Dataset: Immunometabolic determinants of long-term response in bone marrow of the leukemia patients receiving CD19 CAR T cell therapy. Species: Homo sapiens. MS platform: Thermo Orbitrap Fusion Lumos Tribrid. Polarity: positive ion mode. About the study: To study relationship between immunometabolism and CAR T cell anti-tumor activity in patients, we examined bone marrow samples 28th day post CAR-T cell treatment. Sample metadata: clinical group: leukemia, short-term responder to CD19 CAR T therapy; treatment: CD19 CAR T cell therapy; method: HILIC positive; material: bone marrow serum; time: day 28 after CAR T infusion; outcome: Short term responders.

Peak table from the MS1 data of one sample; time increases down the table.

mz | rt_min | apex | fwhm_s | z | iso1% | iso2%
139.9879 | 8.86 | 4.6e5 | 12 | - | - | -
283.0418 | 8.86 | 3.7e5 | 3 | - | - | -
305.0241 | 8.86 | 1.8e5 | 3 | - | - | -
239.0140 | 8.87 | 9.5e5 | 5 | 1 | 7 | -
97.0760 | 8.88 | 1.4e6 | 10 | 1 | 7 | -
109.0760 | 8.88 | 1.2e6 | 7 | 1 | 8 | -
214.0563 | 8.88 | 8.0e5 | 5 | 1 | 6 | -
489.1172 | 8.88 | 1.8e5 | 2 | - | - | -
96.0681 | 8.89 | 1.6e6 | 8 | 1 | 6 | -
133.0608 | 8.89 | 1.5e6 | 2 | - | - | -
111.0552 | 8.89 | 7.8e5 | 2 | - | - | -
290.1349 | 8.89 | 1.9e5 | 4 | - | - | -
180.0867 | 8.89 | 1.8e5 | 3 | - | - | -
126.1025 | 8.90 | 1.5e6 | 3 | 1 | 6 | -
248.1130 | 8.90 | 1.1e6 | 2 | - | - | -
255.0646 | 8.90 | 3.7e5 | 2 | - | - | -
282.2264 | 8.90 | 2.7e5 | 4 | - | - | -
171.0892 | 8.91 | 1.3e6 | 9 | 1 | 6 | -
126.1364 | 8.91 | 1.2e6 | 16 | - | - | -
122.0712 | 8.91 | 9.1e5 | 8 | 1 | 7 | -
216.1707 | 8.91 | 2.5e5 | 3 | - | - | -
106.0862 | 8.92 | 8.4e5 | 4 | - | - | -
139.9878 | 8.92 | 4.3e5 | 4 | - | - | -
287.2443 | 8.92 | 2.7e5 | 6 | - | - | -
261.1447 | 8.92 | 2.5e5 | 2 | - | - | -
108.0555 | 8.92 | 2.1e5 | 2 | - | - | -
95.0603 | 8.93 | 1.5e6 | 13 | - | - | -
118.0862 | 8.93 | 6.4e5 | 12 | 1 | 10 | -
102.0549 | 8.94 | 1.8e6 | 2 | - | - | -
126.1025 | 8.94 | 1.3e6 | 5 | - | - | -
361.0594 | 8.94 | 1.1e6 | 2 | - | - | -
383.0413 | 8.94 | 5.9e5 | 2 | - | - | -
214.0062 | 8.94 | 5.6e5 | 3 | - | - | -
333.0604 | 8.94 | 4.6e5 | 2 | - | - | -
143.0815 | 8.94 | 4.0e5 | 13 | - | - | -
141.0658 | 8.94 | 3.3e5 | 10 | - | - | -
140.0818 | 8.94 | 3.1e5 | 9 | - | - | -
175.0713 | 8.94 | 2.7e5 | 4 | - | - | -
227.0339 | 8.94 | 2.4e5 | 4 | - | - | -
202.1550 | 8.94 | 2.0e5 | 4 | - | - | -
369.0756 | 8.94 | 2.0e5 | 3 | - | - | -
259.1402 | 8.94 | 1.9e5 | 3 | - | - | -
359.0496 | 8.95 | 5.0e5 | 3 | - | - | -
381.0315 | 8.95 | 3.9e5 | 3 | - | - | -
361.0455 | 8.95 | 2.5e5 | 3 | - | - | -
241.0489 | 8.95 | 2.3e5 | 3 | - | - | -
170.1084 | 8.95 | 2.1e5 | 9 | - | - | -
172.1078 | 8.95 | 2.1e5 | 4 | - | - | -
126.0913 | 8.96 | 2.6e5 | 9 | - | - | -
156.0802 | 8.96 | 2.0e5 | 10 | - | - | -
418.1931 | 8.98 | 1.7e6 | 2 | - | - | -
83.0603 | 8.98 | 1.3e6 | 16 | 1 | 7 | -
162.0760 | 8.98 | 1.3e6 | 3 | - | - | -
440.1750 | 8.98 | 1.1e6 | 2 | - | - | -
106.0862 | 8.98 | 8.7e5 | 8 | - | - | -
204.1473 | 8.98 | 3.5e5 | 6 | - | - | -
238.0921 | 8.98 | 3.1e5 | 2 | - | - | -
144.0655 | 8.98 | 3.0e5 | 3 | - | - | -
256.0928 | 8.98 | 2.9e5 | 2 | - | - | -
129.1022 | 8.98 | 2.1e5 | 9 | - | - | -
125.1072 | 8.99 | 7.1e5 | 3 | - | - | -
158.1286 | 8.99 | 5.8e5 | 6 | - | - | -
225.1323 | 8.99 | 3.4e5 | 6 | - | - | -
275.1350 | 8.99 | 3.0e5 | 3 | - | - | -
178.2891 | 8.99 | 2.5e5 | 2 | - | - | -
200.0406 | 9.00 | 9.1e5 | 12 | 1 | 8 | -
192.0743 | 9.00 | 5.0e5 | 18 | - | - | -
178.0587 | 9.01 | 2.0e6 | 13 | 1 | 6 | -
308.0154 | 9.01 | 2.7e5 | 18 | - | - | -
286.0334 | 9.02 | 1.1e6 | 20 | 1 | 10 | 44
241.0796 | 9.02 | 4.8e5 | 3 | - | - | -
198.0485 | 9.02 | 4.5e5 | 3 | - | - | -
129.1022 | 9.02 | 2.5e5 | 10 | - | - | -
293.9997 | 9.03 | 7.4e5 | 11 | - | - | -
367.0657 | 9.03 | 3.5e5 | 9 | - | - | -
295.9950 | 9.03 | 3.1e5 | 10 | - | - | -
280.9543 | 9.03 | 2.8e5 | 10 | - | - | -
331.2089 | 9.03 | 2.7e5 | 3 | - | - | -
389.0479 | 9.03 | 2.2e5 | 7 | - | - | -
216.1456 | 9.03 | 1.8e5 | 2 | - | - | -
260.1969 | 9.04 | 1.3e6 | 3 | 1 | 9 | -
139.9879 | 9.04 | 6.2e5 | 12 | - | - | -
276.0105 | 9.04 | 2.7e5 | 13 | - | - | -
175.0534 | 9.04 | 2.3e5 | 37 | - | - | -
140.0019 | 9.05 | 1.4e6 | 21 | - | - | -
83.0603 | 9.05 | 1.3e6 | 6 | - | - | -
108.0556 | 9.05 | 8.9e5 | 7 | - | - | -
81.0447 | 9.05 | 6.2e5 | 20 | - | - | -
93.0447 | 9.05 | 3.5e5 | 13 | - | - | -
157.0738 | 9.05 | 3.2e5 | 15 | - | - | -
82.0525 | 9.05 | 2.0e5 | 14 | - | - | -
355.0114 | 9.06 | 1.6e6 | 3 | 1 | 12 | 53
134.0447 | 9.06 | 8.2e5 | 3 | - | - | -
359.0072 | 9.06 | 6.3e5 | 3 | - | - | -
178.0087 | 9.06 | 5.3e5 | 4 | - | - | -
379.0845 | 9.06 | 2.4e5 | 6 | - | - | -
345.0338 | 9.06 | 2.4e5 | 3 | - | - | -
367.0157 | 9.06 | 1.9e5 | 3 | - | - | -
188.1757 | 9.07 | 1.7e6 | 4 | 1 | 11 | -
376.9932 | 9.07 | 4.0e5 | 3 | 1 | 20 | 57
171.1490 | 9.07 | 3.4e5 | 21 | - | - | -
156.0837 | 9.07 | 3.0e5 | 12 | - | - | -
156.0841 | 9.07 | 2.7e5 | 7 | - | - | -
202.1550 | 9.07 | 2.3e5 | 5 | - | - | -
351.1586 | 9.07 | 2.3e5 | 7 | - | - | -
346.0093 | 9.08 | 1.2e6 | 6 | 1 | 11 | -
249.1082 | 9.08 | 8.6e5 | 2 | - | - | -
134.0448 | 9.08 | 6.6e5 | 3 | - | - | -
170.1287 | 9.08 | 2.9e5 | 3 | - | - | -
271.0901 | 9.08 | 2.5e5 | 2 | - | - | -
367.9911 | 9.08 | 1.9e5 | 6 | - | - | -
143.1179 | 9.09 | 1.3e6 | 4 | 1 | 9 | -
603.7915 | 9.09 | 1.2e6 | 3 | 2 | 53 | -
210.1213 | 9.09 | 8.6e5 | 3 | - | - | -
84.0807 | 9.09 | 7.5e5 | 3 | - | - | -
130.0862 | 9.09 | 6.2e5 | 5 | - | - | -
350.0156 | 9.09 | 5.1e5 | 3 | - | - | -
614.7822 | 9.09 | 2.5e5 | 3 | - | - | -
108.0556 | 9.10 | 9.3e5 | 6 | - | - | -
375.0533 | 9.10 | 2.4e5 | 3 | - | - | -
140.1183 | 9.10 | 2.3e5 | 3 | - | - | -
266.1728 | 9.10 | 2.0e5 | 6 | - | - | -
309.9735 | 9.10 | 1.9e5 | 9 | - | - | -
250.1779 | 9.10 | 1.9e5 | 9 | - | - | -
370.0980 | 9.10 | 1.8e5 | 2 | - | - | -
469.0884 | 9.11 | 1.0e6 | 2 | 1 | 17 | -
260.1606 | 9.11 | 4.8e5 | 3 | - | - | -
491.0706 | 9.11 | 2.6e5 | 2 | - | - | -
178.2901 | 9.11 | 2.0e5 | 6 | - | - | -
74.0964 | 9.12 | 7.1e5 | 25 | - | - | -
156.1131 | 9.12 | 3.8e5 | 3 | - | - | -
231.0977 | 9.12 | 2.3e5 | 3 | - | - | -
357.2496 | 9.13 | 9.3e5 | 3 | 1 | 17 | -
116.0706 | 9.13 | 5.0e5 | 9 | - | - | -
274.0922 | 9.13 | 4.8e5 | 3 | - | - | -
142.9481 | 9.13 | 2.7e5 | 10 | - | - | -
196.1057 | 9.13 | 2.5e5 | 3 | - | - | -
292.1030 | 9.13 | 2.2e5 | 3 | - | - | -
266.1387 | 9.13 | 2.0e5 | 18 | - | - | -
157.0971 | 9.13 | 2.0e5 | 3 | - | - | -
227.0640 | 9.14 | 8.6e5 | 2 | - | - | -
246.1813 | 9.14 | 5.4e5 | 3 | - | - | -
249.0458 | 9.14 | 3.1e5 | 2 | - | - | -
268.1028 | 9.14 | 2.7e5 | 2 | - | - | -
527.1578 | 9.14 | 2.6e5 | 4 | 1 | 22 | -
288.2536 | 9.14 | 2.2e5 | 21 | - | - | -
522.2025 | 9.14 | 1.9e5 | 4 | - | - | -
336.1404 | 9.15 | 2.4e5 | 2 | - | - | -
288.1195 | 9.15 | 2.3e5 | 5 | - | - | -
84.0808 | 9.16 | 2.0e6 | 5 | 1 | 6 | -
144.1019 | 9.16 | 3.6e5 | 6 | - | - | -
116.1070 | 9.16 | 2.4e5 | 5 | - | - | -
372.1175 | 9.16 | 1.8e5 | 2 | - | - | -
191.0663 | 9.17 | 1.7e6 | 3 | 1 | 6 | -
98.0964 | 9.17 | 9.7e5 | 5 | 1 | 7 | -
130.0499 | 9.18 | 8.5e5 | 9 | 1 | 5 | -
305.1458 | 9.18 | 5.5e5 | 2 | - | - | -
320.0831 | 9.18 | 4.2e5 | 3 | - | - | -
302.1350 | 9.18 | 2.1e5 | 3 | - | - | -
113.1073 | 9.18 | 1.9e5 | 6 | - | - | -
235.0926 | 9.19 | 5.8e5 | 3 | - | - | -
189.1347 | 9.20 | 1.8e6 | 4 | 1 | 10 | 2
374.1293 | 9.20 | 3.1e5 | 2 | - | - | -
339.0792 | 9.20 | 2.6e5 | 2 | - | - | -
445.2518 | 9.20 | 2.5e5 | 4 | - | - | -
379.0848 | 9.20 | 1.9e5 | 2 | - | - | -
126.1364 | 9.21 | 1.2e6 | 7 | - | - | -
139.9879 | 9.21 | 4.9e5 | 3 | - | - | -
108.0556 | 9.21 | 3.9e5 | 16 | - | - | -
319.1250 | 9.22 | 7.0e5 | 2 | - | - | -
116.0706 | 9.22 | 4.1e5 | 5 | - | - | -
341.1069 | 9.22 | 3.8e5 | 2 | - | - | -
733.3313 | 9.22 | 3.5e5 | 2 | - | - | -
126.0913 | 9.22 | 3.5e5 | 27 | - | - | -
233.1498 | 9.22 | 3.5e5 | 2 | - | - | -
335.0739 | 9.22 | 2.9e5 | 2 | - | - | -
255.1453 | 9.22 | 1.8e5 | 3 | - | - | -
317.1821 | 9.23 | 6.9e5 | 3 | - | - | -
262.1035 | 9.23 | 5.9e5 | 3 | 1 | 9 | -
219.1341 | 9.23 | 2.6e5 | 2 | - | - | -
284.0855 | 9.23 | 1.9e5 | 3 | - | - | -
221.0769 | 9.24 | 9.1e5 | 2 | - | - | -
304.0398 | 9.24 | 8.1e5 | 3 | - | - | -
246.1450 | 9.24 | 6.1e5 | 3 | - | - | -
247.1402 | 9.24 | 3.8e5 | 2 | - | - | -
161.0379 | 9.24 | 2.0e5 | 4 | - | - | -
191.1390 | 9.25 | 7.0e5 | 3 | - | - | -
176.1158 | 9.26 | 1.7e6 | 3 | 1 | 5 | -
158.0924 | 9.26 | 1.3e6 | 3 | - | - | -
219.0829 | 9.26 | 4.9e5 | 2 | - | - | -
125.0709 | 9.26 | 4.3e5 | 25 | - | - | -
104.9922 | 9.26 | 3.5e5 | 3 | - | - | -
179.0904 | 9.26 | 3.3e5 | 3 | - | - | -
386.1080 | 9.26 | 3.1e5 | 3 | - | - | -
157.1083 | 9.26 | 1.8e5 | 4 | - | - | -
447.1980 | 9.27 | 4.0e5 | 2 | - | - | -
295.0684 | 9.27 | 3.3e5 | 3 | - | - | -
238.0382 | 9.27 | 2.9e5 | 2 | - | - | -
72.0807 | 9.27 | 2.3e5 | 31 | - | - | -
574.2939 | 9.28 | 1.1e6 | 2 | 1 | 27 | -
